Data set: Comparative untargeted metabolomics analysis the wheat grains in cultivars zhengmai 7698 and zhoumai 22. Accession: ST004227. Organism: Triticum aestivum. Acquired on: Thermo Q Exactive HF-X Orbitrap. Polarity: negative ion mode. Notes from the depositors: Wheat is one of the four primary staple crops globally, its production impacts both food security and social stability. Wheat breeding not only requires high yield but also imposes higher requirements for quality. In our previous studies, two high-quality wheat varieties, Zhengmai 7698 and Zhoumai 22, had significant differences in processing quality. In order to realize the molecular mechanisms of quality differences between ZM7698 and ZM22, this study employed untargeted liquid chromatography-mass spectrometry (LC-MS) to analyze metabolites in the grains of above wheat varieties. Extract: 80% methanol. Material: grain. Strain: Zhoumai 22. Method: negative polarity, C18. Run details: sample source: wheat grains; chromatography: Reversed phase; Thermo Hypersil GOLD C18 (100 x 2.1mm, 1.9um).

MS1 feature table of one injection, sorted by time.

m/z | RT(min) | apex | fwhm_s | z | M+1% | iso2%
333.041 | 5.22 | 4.3e6 | 8 | - | - | -
285.146 | 5.22 | 4.2e6 | 5 | - | - | -
725.194 | 5.22 | 3.4e6 | 11 | 1 | 35 | -
392.150 | 5.22 | 2.7e6 | 5 | - | - | -
518.157 | 5.22 | 2.7e6 | 7 | - | - | -
549.255 | 5.22 | 2.3e6 | 6 | - | - | -
595.262 | 5.22 | 2.3e6 | 5 | - | - | -
263.039 | 5.22 | 1.9e6 | 6 | - | - | -
565.129 | 5.22 | 1.6e6 | 4 | - | - | -
723.210 | 5.22 | 1.6e6 | 4 | - | - | -
297.098 | 5.22 | 1.5e6 | 7 | - | - | -
170.045 | 5.22 | 1.4e6 | 6 | - | - | -
139.003 | 5.22 | 1.4e6 | 6 | - | - | -
279.088 | 5.22 | 1.3e6 | 3 | - | - | -
305.161 | 5.23 | 6.9e6 | 8 | 1 | 18 | -
261.041 | 5.23 | 5.7e6 | 6 | - | - | -
335.173 | 5.23 | 4.4e6 | 5 | - | - | -
181.050 | 5.23 | 4.2e6 | 8 | - | - | -
491.124 | 5.23 | 4.0e6 | 4 | - | - | -
565.193 | 5.23 | 3.3e6 | 5 | - | - | -
381.081 | 5.23 | 3.3e6 | 8 | - | - | -
597.220 | 5.23 | 3.3e6 | 9 | 1 | 31 | -
204.080 | 5.23 | 3.3e6 | 5 | - | - | -
199.061 | 5.23 | 3.1e6 | 5 | - | - | -
159.092 | 5.23 | 2.9e6 | 5 | - | - | -
381.177 | 5.23 | 2.6e6 | 12 | - | - | -
227.103 | 5.23 | 2.5e6 | 5 | - | - | -
665.157 | 5.23 | 2.3e6 | 4 | - | - | -
485.092 | 5.23 | 2.1e6 | 5 | - | - | -
881.300 | 5.23 | 2.1e6 | 3 | 1 | 54 | -
177.055 | 5.23 | 2.0e6 | 12 | - | - | -
539.163 | 5.23 | 2.0e6 | 3 | - | - | -
229.155 | 5.23 | 2.0e6 | 9 | - | - | -
196.025 | 5.23 | 1.7e6 | 5 | - | - | -
609.146 | 5.23 | 1.7e6 | 9 | - | - | -
207.066 | 5.23 | 1.7e6 | 6 | - | - | -
709.223 | 5.23 | 1.6e6 | 6 | - | - | -
327.108 | 5.23 | 1.4e6 | 5 | - | - | -
163.001 | 5.23 | 1.4e6 | 9 | - | - | -
534.147 | 5.24 | 9.3e6 | 5 | 1 | 22 | -
451.137 | 5.24 | 5.6e6 | 4 | 1 | 26 | -
130.065 | 5.24 | 4.6e6 | 5 | - | - | -
249.088 | 5.24 | 3.8e6 | 5 | - | - | -
549.183 | 5.24 | 3.7e6 | 5 | - | - | -
469.096 | 5.24 | 3.7e6 | 6 | - | - | -
583.204 | 5.24 | 3.2e6 | 5 | - | - | -
503.141 | 5.24 | 2.9e6 | 6 | - | - | -
255.087 | 5.24 | 2.2e6 | 5 | - | - | -
134.036 | 5.24 | 2.2e6 | 13 | - | - | -
249.019 | 5.24 | 2.0e6 | 20 | - | - | -
649.209 | 5.24 | 1.9e6 | 3 | - | - | -
186.055 | 5.24 | 1.9e6 | 5 | - | - | -
711.262 | 5.24 | 1.7e6 | 6 | - | - | -
337.151 | 5.24 | 1.6e6 | 8 | - | - | -
221.093 | 5.24 | 1.6e6 | 4 | - | - | -
157.076 | 5.24 | 1.6e6 | 5 | - | - | -
721.220 | 5.24 | 1.6e6 | 11 | - | - | -
737.215 | 5.24 | 1.5e6 | 6 | - | - | -
162.031 | 5.24 | 1.5e6 | 11 | - | - | -
445.136 | 5.25 | 8.7e6 | 5 | 1 | 21 | -
171.011 | 5.25 | 5.7e6 | 5 | - | - | -
695.268 | 5.25 | 5.2e6 | 4 | 1 | 35 | -
551.178 | 5.25 | 3.4e6 | 13 | 1 | 30 | -
465.144 | 5.25 | 2.4e6 | 14 | - | - | -
527.154 | 5.25 | 2.2e6 | 5 | - | - | -
191.013 | 5.25 | 1.9e6 | 49 | - | - | -
199.002 | 5.25 | 1.7e6 | 35 | - | - | -
259.119 | 5.25 | 1.7e6 | 26 | - | - | -
679.210 | 5.25 | 1.5e6 | 6 | - | - | -
453.162 | 5.25 | 1.5e6 | 8 | - | - | -
301.141 | 5.25 | 1.4e6 | 2 | - | - | -
513.182 | 5.25 | 1.4e6 | 5 | - | - | -
423.151 | 5.25 | 8.4e6 | 6 | 1 | 22 | -
559.167 | 5.25 | 8.3e6 | 6 | 1 | 27 | -
447.187 | 5.25 | 7.3e6 | 6 | 1 | 23 | -
243.051 | 5.25 | 6.4e6 | 6 | - | - | -
175.060 | 5.25 | 4.7e6 | 6 | - | - | -
381.095 | 5.25 | 2.5e6 | 5 | - | - | -
463.092 | 5.25 | 1.8e6 | 5 | - | - | -
158.986 | 5.25 | 1.8e6 | 45 | - | - | -
235.004 | 5.25 | 1.7e6 | 22 | - | - | -
431.121 | 5.25 | 1.6e6 | 8 | - | - | -
222.983 | 5.25 | 1.6e6 | 15 | - | - | -
265.036 | 5.25 | 1.5e6 | 5 | - | - | -
450.126 | 5.25 | 1.4e6 | 4 | - | - | -
715.235 | 5.25 | 1.4e6 | 2 | - | - | -
116.071 | 5.26 | 5.1e6 | 6 | - | - | -
219.123 | 5.26 | 3.8e6 | 7 | - | - | -
251.092 | 5.26 | 1.9e6 | 7 | - | - | -
451.219 | 5.26 | 1.8e6 | 15 | - | - | -
249.040 | 5.26 | 1.7e6 | 5 | - | - | -
451.256 | 5.26 | 1.7e6 | 5 | - | - | -
315.145 | 5.26 | 1.5e6 | 4 | - | - | -
137.023 | 5.27 | 9.6e6 | 11 | - | - | -
547.167 | 5.27 | 8.0e6 | 8 | 1 | 31 | -
491.178 | 5.27 | 7.9e6 | 5 | 1 | 22 | -
293.101 | 5.27 | 6.1e6 | 5 | - | - | -
265.072 | 5.27 | 5.4e6 | 9 | - | - | -
449.145 | 5.27 | 3.4e6 | 5 | - | - | -
585.183 | 5.27 | 3.1e6 | 6 | 1 | 30 | -
345.117 | 5.27 | 2.4e6 | 5 | - | - | -
215.092 | 5.27 | 2.3e6 | 14 | - | - | -
305.070 | 5.27 | 2.2e6 | 5 | - | - | -
495.152 | 5.27 | 1.9e6 | 5 | - | - | -
669.262 | 5.27 | 1.9e6 | 5 | - | - | -
190.050 | 5.27 | 1.8e6 | 5 | - | - | -
157.050 | 5.27 | 1.6e6 | 18 | - | - | -
405.102 | 5.27 | 1.6e6 | 5 | - | - | -
524.199 | 5.27 | 1.5e6 | 5 | - | - | -
525.161 | 5.28 | 6.5e6 | 5 | 1 | 27 | -
452.220 | 5.28 | 6.4e6 | 4 | 1 | 26 | -
289.166 | 5.28 | 3.6e6 | 11 | - | - | -
789.213 | 5.28 | 3.1e6 | 6 | 1 | 41 | -
557.149 | 5.28 | 3.0e6 | 5 | - | - | -
557.209 | 5.28 | 2.8e6 | 11 | - | - | -
400.125 | 5.28 | 2.5e6 | 5 | - | - | -
301.130 | 5.28 | 2.3e6 | 7 | - | - | -
419.156 | 5.28 | 2.0e6 | 6 | - | - | -
459.112 | 5.28 | 1.6e6 | 5 | - | - | -
171.066 | 5.28 | 1.5e6 | 8 | - | - | -
514.183 | 5.28 | 1.5e6 | 6 | - | - | -
433.172 | 5.28 | 1.5e6 | 9 | - | - | -
246.098 | 5.28 | 1.4e6 | 4 | - | - | -
537.163 | 5.28 | 1.3e6 | 7 | - | - | -
317.125 | 5.28 | 1.3e6 | 6 | - | - | -
303.146 | 5.29 | 5.0e6 | 6 | - | - | -
591.266 | 5.29 | 2.7e6 | 5 | - | - | -
755.180 | 5.29 | 2.2e6 | 4 | - | - | -
333.157 | 5.29 | 1.9e6 | 5 | - | - | -
482.230 | 5.29 | 1.8e6 | 4 | - | - | -
190.054 | 5.29 | 1.7e6 | 9 | - | - | -
163.039 | 5.29 | 1.4e6 | 21 | - | - | -
567.172 | 5.30 | 7.1e6 | 5 | 1 | 29 | -
325.094 | 5.30 | 5.1e6 | 10 | - | - | -
182.045 | 5.30 | 2.4e6 | 5 | - | - | -
123.008 | 5.30 | 2.3e6 | 9 | - | - | -
250.033 | 5.30 | 1.9e6 | 3 | - | - | -
123.031 | 5.30 | 1.9e6 | 4 | - | - | -
403.125 | 5.30 | 1.6e6 | 5 | - | - | -
635.256 | 5.30 | 1.4e6 | 4 | - | - | -
351.166 | 5.30 | 1.3e6 | 13 | - | - | -
857.200 | 5.30 | 1.3e6 | 4 | - | - | -
503.179 | 5.31 | 4.4e6 | 5 | - | - | -
117.055 | 5.31 | 3.0e6 | 5 | - | - | -
585.122 | 5.31 | 3.0e6 | 6 | 1 | 36 | -
162.982 | 5.31 | 2.7e6 | 20 | - | - | -
477.162 | 5.31 | 2.6e6 | 5 | - | - | -
739.212 | 5.31 | 2.0e6 | 2 | - | - | -
118.991 | 5.31 | 1.9e6 | 18 | - | - | -
201.076 | 5.31 | 1.9e6 | 12 | - | - | -
1127.288 | 5.31 | 1.8e6 | 2 | - | - | -
166.995 | 5.31 | 1.6e6 | 14 | - | - | -
621.100 | 5.31 | 1.4e6 | 5 | - | - | -
225.113 | 5.31 | 1.3e6 | 5 | - | - | -
355.104 | 5.32 | 6.7e6 | 5 | 1 | 18 | -
485.203 | 5.32 | 6.1e6 | 5 | 1 | 27 | -
495.118 | 5.32 | 2.7e6 | 6 | - | - | -
207.102 | 5.32 | 2.6e6 | 6 | - | - | -
167.034 | 5.32 | 2.4e6 | 10 | - | - | -
165.055 | 5.32 | 2.3e6 | 7 | - | - | -
562.887 | 5.32 | 1.8e6 | 2 | - | - | -
1149.272 | 5.32 | 1.6e6 | 2 | - | - | -
337.091 | 5.32 | 1.5e6 | 5 | - | - | -
529.192 | 5.32 | 1.4e6 | 2 | - | - | -
387.166 | 5.33 | 5.2e6 | 6 | 1 | 22 | -
435.091 | 5.33 | 5.2e6 | 5 | 1 | 23 | -
244.028 | 5.33 | 4.8e6 | 5 | - | - | -
713.173 | 5.33 | 4.5e6 | 5 | 1 | 32 | -
699.116 | 5.33 | 4.2e6 | 5 | 1 | 30 | -
239.056 | 5.33 | 4.2e6 | 5 | - | - | -
277.123 | 5.33 | 3.4e6 | 5 | - | - | -
254.065 | 5.33 | 2.9e6 | 5 | - | - | -
661.139 | 5.33 | 2.2e6 | 6 | - | - | -
691.150 | 5.33 | 1.8e6 | 4 | - | - | -
743.278 | 5.33 | 1.7e6 | 6 | - | - | -
232.119 | 5.33 | 1.7e6 | 4 | - | - | -
697.235 | 5.33 | 1.5e6 | 7 | - | - | -
307.086 | 5.33 | 1.4e6 | 3 | - | - | -
232.082 | 5.34 | 9.3e6 | 5 | - | - | -
443.120 | 5.34 | 8.7e6 | 5 | 1 | 23 | -
389.182 | 5.34 | 8.4e6 | 8 | 1 | 21 | -
364.161 | 5.34 | 6.1e6 | 5 | 1 | 16 | -
591.194 | 5.34 | 4.2e6 | 5 | - | - | -
887.284 | 5.34 | 2.7e6 | 5 | - | - | -
633.205 | 5.34 | 2.3e6 | 5 | - | - | -
135.044 | 5.34 | 2.1e6 | 16 | - | - | -
481.097 | 5.34 | 2.1e6 | 6 | - | - | -
285.135 | 5.34 | 2.0e6 | 9 | - | - | -
275.104 | 5.34 | 1.6e6 | 5 | - | - | -
363.120 | 5.34 | 1.5e6 | 5 | - | - | -
489.197 | 5.34 | 1.4e6 | 6 | - | - | -
545.130 | 5.35 | 6.4e6 | 6 | 1 | 30 | -
857.273 | 5.35 | 5.9e6 | 5 | 1 | 48 | -
253.108 | 5.35 | 5.3e6 | 6 | - | - | -
195.066 | 5.35 | 4.8e6 | 6 | - | - | -
161.081 | 5.35 | 3.9e6 | 5 | - | - | -
556.195 | 5.35 | 3.3e6 | 6 | - | - | -
395.063 | 5.35 | 2.9e6 | 5 | - | - | -
191.107 | 5.35 | 2.6e6 | 9 | - | - | -
196.984 | 5.35 | 2.4e6 | 13 | - | - | -
